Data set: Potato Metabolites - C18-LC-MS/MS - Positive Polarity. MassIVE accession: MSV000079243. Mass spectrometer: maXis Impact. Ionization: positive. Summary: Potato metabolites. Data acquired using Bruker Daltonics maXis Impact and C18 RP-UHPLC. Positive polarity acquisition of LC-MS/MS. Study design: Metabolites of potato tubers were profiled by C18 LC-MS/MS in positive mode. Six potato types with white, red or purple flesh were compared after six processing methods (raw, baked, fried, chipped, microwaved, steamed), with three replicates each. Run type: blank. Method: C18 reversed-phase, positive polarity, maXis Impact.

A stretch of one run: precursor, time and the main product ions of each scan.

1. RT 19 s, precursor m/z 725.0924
m/z:86.0715 | h:8
m/z:87.0460 | h:14
m/z:104.0704 | h:30
m/z:355.9408 | h:7
m/z:494.0296 | h:7
m/z:540.0072 | h:14
m/z:578.4016 | h:7
m/z:622.0270 | h:100
m/z:623.0291 | h:16
m/z:624.0262 | h:8

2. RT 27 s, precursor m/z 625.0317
m/z:393.9698 | h:5
m/z:413.9722 | h:4
m/z:455.9843 | h:4
m/z:475.9937 | h:4
m/z:477.9884 | h:5
m/z:540.0054 | h:15
m/z:541.0074 | h:4
m/z:558.0143 | h:6
m/z:622.0284 | h:100
m/z:623.0300 | h:36

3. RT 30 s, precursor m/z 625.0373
m/z:331.9521 | h:3
m/z:393.9698 | h:4
m/z:413.9754 | h:3
m/z:475.9934 | h:4
m/z:477.9883 | h:8
m/z:540.0051 | h:15
m/z:541.0091 | h:5
m/z:558.0172 | h:6
m/z:622.0286 | h:100
m/z:623.0311 | h:36

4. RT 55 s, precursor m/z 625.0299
m/z:393.9675 | h:5
m/z:413.9778 | h:4
m/z:455.9880 | h:4
m/z:475.9921 | h:4
m/z:477.9891 | h:8
m/z:540.0045 | h:18
m/z:541.0079 | h:4
m/z:558.0153 | h:7
m/z:622.0286 | h:100
m/z:623.0304 | h:35

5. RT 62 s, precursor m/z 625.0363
m/z:393.9704 | h:5
m/z:413.9749 | h:4
m/z:455.9862 | h:4
m/z:475.9915 | h:4
m/z:477.9876 | h:7
m/z:540.0045 | h:15
m/z:541.0079 | h:3
m/z:558.0152 | h:6
m/z:622.0286 | h:100
m/z:623.0305 | h:38

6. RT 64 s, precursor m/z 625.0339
m/z:331.9544 | h:3
m/z:393.9690 | h:4
m/z:455.9844 | h:4
m/z:475.9904 | h:4
m/z:477.9885 | h:6
m/z:540.0055 | h:17
m/z:541.0070 | h:5
m/z:558.0159 | h:6
m/z:622.0290 | h:100
m/z:623.0312 | h:40

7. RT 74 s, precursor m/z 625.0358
m/z:393.9687 | h:4
m/z:415.9706 | h:3
m/z:455.9880 | h:3
m/z:475.9933 | h:5
m/z:477.9889 | h:7
m/z:540.0048 | h:17
m/z:541.0060 | h:4
m/z:558.0152 | h:5
m/z:622.0287 | h:100
m/z:623.0319 | h:35

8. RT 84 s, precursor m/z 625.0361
m/z:393.9698 | h:3
m/z:413.9748 | h:4
m/z:455.9874 | h:5
m/z:475.9926 | h:5
m/z:477.9876 | h:7
m/z:540.0042 | h:17
m/z:541.0066 | h:5
m/z:558.0147 | h:6
m/z:622.0280 | h:100
m/z:623.0312 | h:43

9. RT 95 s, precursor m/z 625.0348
m/z:331.9541 | h:3
m/z:393.9693 | h:5
m/z:455.9862 | h:5
m/z:475.9941 | h:7
m/z:477.9885 | h:8
m/z:540.0047 | h:17
m/z:541.0053 | h:5
m/z:558.0146 | h:6
m/z:622.0282 | h:100
m/z:623.0321 | h:39

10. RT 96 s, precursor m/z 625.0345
m/z:393.9698 | h:4
m/z:413.9753 | h:3
m/z:455.9863 | h:3
m/z:475.9918 | h:3
m/z:477.9894 | h:7
m/z:540.0061 | h:14
m/z:541.0101 | h:4
m/z:558.0153 | h:5
m/z:622.0276 | h:100
m/z:623.0313 | h:40

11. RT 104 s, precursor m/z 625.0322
m/z:393.9684 | h:4
m/z:455.9846 | h:5
m/z:475.9914 | h:3
m/z:477.9895 | h:6
m/z:540.0043 | h:16
m/z:541.0079 | h:5
m/z:558.0154 | h:5
m/z:622.0284 | h:100
m/z:623.0311 | h:36

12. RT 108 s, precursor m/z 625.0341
m/z:393.9678 | h:5
m/z:413.9749 | h:4
m/z:455.9865 | h:4
m/z:475.9918 | h:4
m/z:477.9879 | h:7
m/z:540.0048 | h:18
m/z:541.0052 | h:6
m/z:558.0142 | h:7
m/z:622.0283 | h:100
m/z:623.0303 | h:37

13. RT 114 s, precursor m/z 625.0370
m/z:393.9696 | h:5
m/z:413.9768 | h:4
m/z:455.9851 | h:4
m/z:475.9922 | h:5
m/z:477.9877 | h:8
m/z:540.0038 | h:18
m/z:541.0070 | h:5
m/z:558.0151 | h:6
m/z:622.0278 | h:100
m/z:623.0309 | h:41

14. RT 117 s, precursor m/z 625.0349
m/z:393.9689 | h:4
m/z:413.9748 | h:3
m/z:455.9839 | h:3
m/z:475.9913 | h:4
m/z:477.9868 | h:6
m/z:540.0036 | h:19
m/z:541.0067 | h:5
m/z:558.0161 | h:6
m/z:622.0283 | h:100
m/z:623.0314 | h:41

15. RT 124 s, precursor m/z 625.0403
m/z:331.9531 | h:3
m/z:393.9695 | h:4
m/z:413.9774 | h:4
m/z:475.9935 | h:4
m/z:477.9880 | h:7
m/z:540.0063 | h:18
m/z:541.0073 | h:4
m/z:558.0152 | h:5
m/z:622.0286 | h:100
m/z:623.0311 | h:38

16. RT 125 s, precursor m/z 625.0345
m/z:393.9690 | h:5
m/z:455.9861 | h:4
m/z:475.9916 | h:3
m/z:477.9868 | h:7
m/z:540.0051 | h:15
m/z:541.0062 | h:5
m/z:558.0150 | h:5
m/z:622.0282 | h:100
m/z:623.0314 | h:37

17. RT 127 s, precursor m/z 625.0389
m/z:393.9680 | h:5
m/z:413.9750 | h:4
m/z:455.9872 | h:4
m/z:475.9926 | h:4
m/z:477.9889 | h:8
m/z:540.0045 | h:16
m/z:541.0068 | h:5
m/z:558.0179 | h:7
m/z:622.0283 | h:100
m/z:623.0313 | h:38

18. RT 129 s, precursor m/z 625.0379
m/z:331.9531 | h:5
m/z:393.9680 | h:5
m/z:413.9746 | h:4
m/z:475.9913 | h:4
m/z:477.9870 | h:7
m/z:540.0045 | h:20
m/z:541.0082 | h:5
m/z:558.0143 | h:6
m/z:622.0282 | h:100
m/z:623.0306 | h:38

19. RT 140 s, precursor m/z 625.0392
m/z:331.9527 | h:4
m/z:393.9702 | h:4
m/z:455.9865 | h:4
m/z:475.9927 | h:5
m/z:477.9857 | h:8
m/z:540.0067 | h:15
m/z:541.0080 | h:5
m/z:558.0164 | h:5
m/z:622.0284 | h:100
m/z:623.0313 | h:41

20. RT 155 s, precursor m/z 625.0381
m/z:393.9697 | h:5
m/z:413.9746 | h:4
m/z:455.9873 | h:5
m/z:475.9919 | h:4
m/z:477.9878 | h:8
m/z:540.0047 | h:17
m/z:541.0090 | h:5
m/z:558.0143 | h:6
m/z:622.0286 | h:100
m/z:623.0310 | h:35

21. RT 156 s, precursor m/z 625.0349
m/z:393.9698 | h:4
m/z:413.9737 | h:4
m/z:455.9848 | h:5
m/z:475.9930 | h:4
m/z:477.9902 | h:7
m/z:540.0053 | h:17
m/z:541.0045 | h:4
m/z:558.0152 | h:8
m/z:622.0281 | h:100
m/z:623.0305 | h:35

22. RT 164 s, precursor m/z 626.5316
m/z:289.9493 | h:9
m/z:290.9252 | h:9
m/z:331.9534 | h:9
m/z:351.9648 | h:9
m/z:478.9838 | h:9
m/z:479.9959 | h:10
m/z:541.0095 | h:15
m/z:623.0332 | h:100
m/z:624.0342 | h:68
m/z:625.0309 | h:10

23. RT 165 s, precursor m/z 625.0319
m/z:393.9695 | h:5
m/z:455.9851 | h:3
m/z:475.9934 | h:6
m/z:477.9902 | h:6
m/z:540.0049 | h:14
m/z:541.0084 | h:4
m/z:558.0145 | h:6
m/z:622.0287 | h:100
m/z:623.0315 | h:36

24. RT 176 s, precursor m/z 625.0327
m/z:331.9514 | h:3
m/z:393.9695 | h:4
m/z:413.9745 | h:4
m/z:455.9862 | h:4
m/z:475.9930 | h:6
m/z:477.9890 | h:6
m/z:540.0048 | h:18
m/z:558.0156 | h:5
m/z:622.0290 | h:100
m/z:623.0311 | h:34

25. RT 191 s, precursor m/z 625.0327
m/z:393.9706 | h:4
m/z:415.9744 | h:3
m/z:455.9851 | h:4
m/z:475.9911 | h:4
m/z:477.9872 | h:8
m/z:540.0056 | h:16
m/z:541.0064 | h:5
m/z:558.0157 | h:5
m/z:622.0278 | h:100
m/z:623.0305 | h:38

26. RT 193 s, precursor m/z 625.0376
m/z:393.9699 | h:5
m/z:455.9864 | h:3
m/z:475.9929 | h:4
m/z:477.9873 | h:7
m/z:540.0056 | h:18
m/z:541.0107 | h:5
m/z:558.0132 | h:6
m/z:622.0287 | h:100
m/z:623.0312 | h:37

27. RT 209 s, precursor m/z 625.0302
m/z:331.9534 | h:4
m/z:393.9691 | h:4
m/z:455.9834 | h:5
m/z:475.9943 | h:4
m/z:477.9873 | h:9
m/z:540.0059 | h:18
m/z:541.0083 | h:4
m/z:558.0142 | h:6
m/z:622.0294 | h:100
m/z:623.0306 | h:33

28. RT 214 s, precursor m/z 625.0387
m/z:331.9517 | h:4
m/z:393.9694 | h:4
m/z:455.9864 | h:4
m/z:475.9932 | h:5
m/z:477.9872 | h:9
m/z:540.0047 | h:19
m/z:541.0078 | h:5
m/z:558.0161 | h:8
m/z:622.0283 | h:100
m/z:623.0308 | h:39

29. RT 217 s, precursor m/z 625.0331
m/z:393.9698 | h:5
m/z:415.9738 | h:4
m/z:455.9873 | h:4
m/z:475.9962 | h:6
m/z:477.9889 | h:8
m/z:540.0043 | h:17
m/z:541.0071 | h:5
m/z:558.0154 | h:7
m/z:622.0292 | h:100
m/z:623.0305 | h:41

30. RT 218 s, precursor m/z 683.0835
m/z:244.9217 | h:3
m/z:385.3729 | h:3
m/z:422.9371 | h:4
m/z:456.9580 | h:3
m/z:538.8344 | h:3
m/z:539.9949 | h:11
m/z:622.0276 | h:100
m/z:623.0330 | h:16
m/z:624.0276 | h:5
m/z:643.9991 | h:3

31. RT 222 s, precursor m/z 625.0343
m/z:393.9678 | h:5
m/z:455.9853 | h:3
m/z:475.9922 | h:4
m/z:477.9874 | h:7
m/z:540.0060 | h:16
m/z:541.0067 | h:7
m/z:558.0184 | h:6
m/z:622.0290 | h:100
m/z:623.0318 | h:36

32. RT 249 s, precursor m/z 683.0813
m/z:126.0016 | h:4
m/z:162.0303 | h:4
m/z:320.9928 | h:4
m/z:380.0941 | h:4
m/z:418.0401 | h:4
m/z:540.0068 | h:13
m/z:558.0209 | h:6
m/z:622.0285 | h:100
m/z:623.0269 | h:22
m/z:624.0323 | h:6

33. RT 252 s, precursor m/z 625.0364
m/z:393.9697 | h:5
m/z:415.9696 | h:4
m/z:455.9844 | h:3
m/z:475.9937 | h:4
m/z:477.9876 | h:7
m/z:540.0037 | h:19
m/z:541.0075 | h:6
m/z:558.0151 | h:5
m/z:622.0286 | h:100
m/z:623.0305 | h:42

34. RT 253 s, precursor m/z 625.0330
m/z:331.9512 | h:4
m/z:393.9692 | h:6
m/z:455.9870 | h:5
m/z:475.9916 | h:5
m/z:477.9878 | h:8
m/z:540.0045 | h:19
m/z:541.0110 | h:5
m/z:558.0144 | h:6
m/z:622.0283 | h:100
m/z:623.0311 | h:45

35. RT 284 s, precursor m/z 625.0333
m/z:331.9536 | h:3
m/z:393.9702 | h:3
m/z:455.9849 | h:5
m/z:475.9940 | h:3
m/z:477.9880 | h:7
m/z:540.0048 | h:17
m/z:541.0054 | h:5
m/z:558.0148 | h:8
m/z:622.0280 | h:100
m/z:623.0303 | h:36

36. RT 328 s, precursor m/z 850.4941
m/z:363.0131 | h:9
m/z:364.8717 | h:8
m/z:456.1632 | h:11
m/z:499.9696 | h:9
m/z:500.7791 | h:9
m/z:579.8326 | h:9
m/z:645.0120 | h:8
m/z:669.8646 | h:10
m/z:690.0432 | h:9
m/z:850.4908 | h:100

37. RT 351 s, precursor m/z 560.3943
m/z:198.0443 | h:9
m/z:201.1314 | h:8
m/z:254.0159 | h:7
m/z:254.1078 | h:7
m/z:359.0310 | h:7
m/z:379.9583 | h:7
m/z:383.2676 | h:8
m/z:383.6803 | h:7
m/z:478.4043 | h:8
m/z:560.3939 | h:100

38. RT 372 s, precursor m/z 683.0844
m/z:145.0180 | h:4
m/z:349.9604 | h:4
m/z:457.0001 | h:4
m/z:477.9910 | h:4
m/z:496.8267 | h:5
m/z:540.0060 | h:16
m/z:558.0174 | h:7
m/z:622.0269 | h:100
m/z:623.0287 | h:23
m/z:624.0329 | h:4

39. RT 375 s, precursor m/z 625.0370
m/z:393.9675 | h:5
m/z:413.9767 | h:3
m/z:455.9859 | h:4
m/z:475.9910 | h:5
m/z:477.9873 | h:7
m/z:540.0056 | h:17
m/z:541.0065 | h:4
m/z:558.0164 | h:6
m/z:622.0284 | h:100
m/z:623.0314 | h:35

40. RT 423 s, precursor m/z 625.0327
m/z:331.9524 | h:4
m/z:393.9699 | h:5
m/z:455.9855 | h:4
m/z:475.9905 | h:5
m/z:477.9891 | h:8
m/z:540.0052 | h:16
m/z:541.0081 | h:6
m/z:558.0131 | h:6
m/z:622.0283 | h:100
m/z:623.0316 | h:37

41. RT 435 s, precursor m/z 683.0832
m/z:136.0735 | h:7
m/z:142.0902 | h:6
m/z:232.1144 | h:6
m/z:234.8853 | h:7
m/z:320.9606 | h:7
m/z:539.9990 | h:13
m/z:558.0096 | h:12
m/z:622.0278 | h:100
m/z:623.0351 | h:24
m/z:625.9205 | h:7

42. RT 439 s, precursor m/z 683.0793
m/z:125.9994 | h:5
m/z:455.9927 | h:6
m/z:470.5050 | h:5
m/z:475.9900 | h:5
m/z:477.9692 | h:6
m/z:494.4057 | h:6
m/z:539.9956 | h:15
m/z:622.0283 | h:100
m/z:623.0294 | h:12
m/z:624.0372 | h:6

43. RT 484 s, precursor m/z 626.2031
m/z:394.9769 | h:6
m/z:413.9767 | h:7
m/z:456.9961 | h:8
m/z:476.9898 | h:7
m/z:478.9995 | h:8
m/z:541.0030 | h:15
m/z:542.0119 | h:10
m/z:622.0334 | h:7
m/z:623.0309 | h:100
m/z:624.0311 | h:36

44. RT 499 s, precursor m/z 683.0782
m/z:101.9848 | h:7
m/z:162.9579 | h:8
m/z:273.0372 | h:6
m/z:300.9049 | h:5
m/z:309.0124 | h:5
m/z:475.9919 | h:6
m/z:540.0020 | h:8
m/z:622.0273 | h:100
m/z:623.0283 | h:31
m/z:624.0264 | h:11

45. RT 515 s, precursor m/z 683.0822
m/z:391.1557 | h:7
m/z:415.9761 | h:8
m/z:500.9352 | h:8
m/z:539.9990 | h:9
m/z:601.2615 | h:9
m/z:621.8040 | h:10
m/z:621.9163 | h:8
m/z:622.0277 | h:100
m/z:623.0312 | h:24
m/z:624.0458 | h:12

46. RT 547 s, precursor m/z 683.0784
m/z:209.8415 | h:10
m/z:269.9514 | h:8
m/z:271.9938 | h:8
m/z:281.8836 | h:9
m/z:330.9945 | h:11
m/z:400.9491 | h:10
m/z:558.0080 | h:9
m/z:622.0267 | h:100
m/z:623.0302 | h:27
m/z:624.2211 | h:10

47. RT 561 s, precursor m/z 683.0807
m/z:162.0649 | h:9
m/z:201.9021 | h:8
m/z:377.0727 | h:9
m/z:433.9833 | h:9
m/z:435.9115 | h:11
m/z:478.0066 | h:9
m/z:540.0002 | h:10
m/z:622.0292 | h:100
m/z:623.0276 | h:15
m/z:624.0180 | h:11

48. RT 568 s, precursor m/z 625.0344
m/z:393.9683 | h:5
m/z:415.9708 | h:4
m/z:455.9877 | h:3
m/z:475.9966 | h:4
m/z:477.9890 | h:6
m/z:540.0063 | h:16
m/z:541.0052 | h:5
m/z:558.0207 | h:5
m/z:622.0295 | h:100
m/z:623.0314 | h:40

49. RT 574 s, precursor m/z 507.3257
m/z:171.0643 | h:9
m/z:215.8984 | h:11
m/z:225.9967 | h:8
m/z:279.3187 | h:10
m/z:304.9400 | h:13
m/z:339.1577 | h:9
m/z:343.8609 | h:9
m/z:421.2231 | h:9
m/z:456.3160 | h:9
m/z:507.3266 | h:100

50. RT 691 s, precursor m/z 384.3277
m/z:99.0644 | h:15
m/z:109.0362 | h:16
m/z:127.0394 | h:15
m/z:147.0871 | h:13
m/z:191.0148 | h:12
m/z:283.8332 | h:10
m/z:313.9642 | h:10
m/z:348.3000 | h:10
m/z:382.3316 | h:16
m/z:384.3286 | h:100

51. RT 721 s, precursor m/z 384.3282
m/z:111.0386 | h:6
m/z:114.9592 | h:6
m/z:123.0816 | h:7
m/z:130.9734 | h:6
m/z:132.0545 | h:6
m/z:142.0928 | h:6
m/z:187.0619 | h:6
m/z:283.8702 | h:6
m/z:382.3287 | h:6
m/z:384.3264 | h:100

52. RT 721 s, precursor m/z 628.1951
m/z:223.0632 | h:60
m/z:225.0426 | h:19
m/z:281.0533 | h:25
m/z:285.0086 | h:39
m/z:299.0594 | h:39
m/z:341.0148 | h:27
m/z:355.0685 | h:100
m/z:356.0711 | h:36
m/z:359.0292 | h:27
m/z:371.0960 | h:20

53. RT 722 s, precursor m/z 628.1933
m/z:207.0304 | h:20
m/z:223.0642 | h:45
m/z:225.0424 | h:39
m/z:285.0105 | h:23
m/z:299.0602 | h:43
m/z:355.0696 | h:100
m/z:356.0680 | h:26
m/z:357.0717 | h:28
m/z:359.0240 | h:34
m/z:371.1008 | h:21

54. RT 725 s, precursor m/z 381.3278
m/z:92.0548 | h:62
m/z:96.9935 | h:42
m/z:99.0585 | h:50
m/z:115.0124 | h:40
m/z:132.0519 | h:62
m/z:200.9569 | h:43
m/z:320.1564 | h:48
m/z:363.3430 | h:42
m/z:364.3118 | h:48
m/z:381.3260 | h:100

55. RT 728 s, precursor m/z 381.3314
m/z:107.0543 | h:51
m/z:111.0407 | h:58
m/z:117.9653 | h:51
m/z:173.0441 | h:61
m/z:177.9830 | h:51
m/z:212.0595 | h:46
m/z:234.1488 | h:46
m/z:257.0963 | h:46
m/z:365.2863 | h:43
m/z:381.3257 | h:100

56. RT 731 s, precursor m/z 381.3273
m/z:90.0324 | h:30
m/z:125.0726 | h:37
m/z:127.0332 | h:33
m/z:129.0509 | h:45
m/z:147.0774 | h:36
m/z:180.0020 | h:41
m/z:183.9420 | h:29
m/z:289.0964 | h:32
m/z:367.1124 | h:29
m/z:381.3269 | h:100

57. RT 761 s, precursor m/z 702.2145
m/z:223.0622 | h:38
m/z:225.0403 | h:28
m/z:281.0540 | h:31
m/z:285.0099 | h:28
m/z:299.0591 | h:40
m/z:341.0200 | h:27
m/z:355.0697 | h:100
m/z:356.0638 | h:35
m/z:359.0271 | h:29
m/z:429.0915 | h:29

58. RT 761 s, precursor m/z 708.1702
m/z:167.0625 | h:24
m/z:223.0603 | h:28
m/z:224.0589 | h:37
m/z:301.0915 | h:22
m/z:356.0680 | h:22
m/z:357.0636 | h:34
m/z:363.0209 | h:22
m/z:374.0981 | h:22
m/z:431.0874 | h:24
m/z:708.1675 | h:100

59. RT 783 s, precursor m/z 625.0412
m/z:393.9704 | h:5
m/z:413.9706 | h:4
m/z:415.9748 | h:5
m/z:475.9933 | h:5
m/z:477.9892 | h:7
m/z:540.0041 | h:17
m/z:541.0090 | h:6
m/z:558.0154 | h:7
m/z:622.0287 | h:100
m/z:623.0308 | h:35

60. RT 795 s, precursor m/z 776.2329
m/z:149.0379 | h:21
m/z:223.0623 | h:35
m/z:281.0511 | h:22
m/z:285.0104 | h:31
m/z:297.0836 | h:24
m/z:299.0592 | h:39
m/z:300.0724 | h:29
m/z:355.0706 | h:100
m/z:356.0702 | h:36
m/z:359.0259 | h:27

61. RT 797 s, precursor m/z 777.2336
m/z:281.0521 | h:36
m/z:285.0090 | h:56
m/z:299.0630 | h:58
m/z:355.0707 | h:100
m/z:356.0684 | h:41
m/z:357.0764 | h:36
m/z:359.0256 | h:34
m/z:371.0983 | h:35
m/z:372.0952 | h:31
m/z:429.0862 | h:32

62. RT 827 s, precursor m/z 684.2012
m/z:147.0657 | h:29
m/z:149.0429 | h:55
m/z:221.0838 | h:31
m/z:225.0438 | h:46
m/z:239.0947 | h:52
m/z:341.0148 | h:58
m/z:355.0673 | h:100
m/z:356.0713 | h:37
m/z:359.0258 | h:94
m/z:429.0883 | h:82
